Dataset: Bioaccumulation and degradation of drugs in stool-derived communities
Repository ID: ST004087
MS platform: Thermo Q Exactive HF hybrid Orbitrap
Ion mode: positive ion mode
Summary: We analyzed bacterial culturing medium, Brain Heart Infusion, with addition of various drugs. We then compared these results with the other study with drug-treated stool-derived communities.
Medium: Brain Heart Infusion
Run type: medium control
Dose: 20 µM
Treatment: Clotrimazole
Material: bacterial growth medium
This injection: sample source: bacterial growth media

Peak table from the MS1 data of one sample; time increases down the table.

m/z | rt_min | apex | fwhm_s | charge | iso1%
450.0613 | 0.44 | 1.1e6 | 3 | - | -
88.0761 | 0.44 | 1.0e6 | 6 | - | -
311.1965 | 0.44 | 8.7e5 | 1 | - | -
160.0758 | 0.44 | 6.2e5 | 2 | - | -
83.0608 | 0.44 | 5.7e5 | 11 | - | -
191.1179 | 0.44 | 4.1e5 | 5 | - | -
329.0252 | 0.45 | 4.8e6 | 3 | 1 | 16
370.0520 | 0.45 | 2.0e6 | 3 | - | -
108.0810 | 0.45 | 1.5e6 | 2 | - | -
133.0761 | 0.45 | 1.4e6 | 2 | - | -
199.1886 | 0.45 | 1.0e6 | 15 | - | -
192.1131 | 0.45 | 7.6e5 | 6 | - | -
186.1125 | 0.45 | 5.9e5 | 7 | - | -
177.1023 | 0.45 | 4.8e5 | 9 | - | -
76.0398 | 0.45 | 3.7e5 | 6 | - | -
114.0916 | 0.45 | 4.7e6 | 6 | 1 | 9
188.0930 | 0.45 | 2.8e6 | 3 | - | -
151.0867 | 0.45 | 1.8e6 | 7 | - | -
124.0758 | 0.45 | 1.8e6 | 3 | - | -
300.1708 | 0.45 | 7.9e5 | 3 | - | -
286.1552 | 0.45 | 5.3e5 | 3 | - | -
268.0507 | 0.45 | 5.2e5 | 2 | - | -
232.1182 | 0.45 | 4.2e5 | 6 | - | -
155.1179 | 0.45 | 4.2e5 | 5 | - | -
119.0606 | 0.45 | 3.4e5 | 2 | - | -
286.8921 | 0.45 | 3.4e5 | 3 | - | -
174.0761 | 0.45 | 3.2e5 | 5 | - | -
220.1445 | 0.46 | 2.7e6 | 3 | 1 | 15
188.0741 | 0.46 | 1.4e6 | 7 | - | -
379.1064 | 0.46 | 1.2e6 | 3 | - | -
130.0864 | 0.46 | 1.2e6 | 9 | - | -
140.1070 | 0.46 | 1.1e6 | 2 | - | -
201.9910 | 0.46 | 9.8e5 | 5 | - | -
168.1019 | 0.46 | 9.6e5 | 9 | - | -
192.1019 | 0.46 | 8.5e5 | 9 | - | -
360.0235 | 0.46 | 4.7e5 | 2 | - | -
212.1006 | 0.46 | 4.6e5 | 3 | - | -
336.0844 | 0.46 | 4.5e5 | 5 | - | -
410.1710 | 0.46 | 4.3e5 | 2 | - | -
325.1250 | 0.46 | 3.6e5 | 2 | - | -
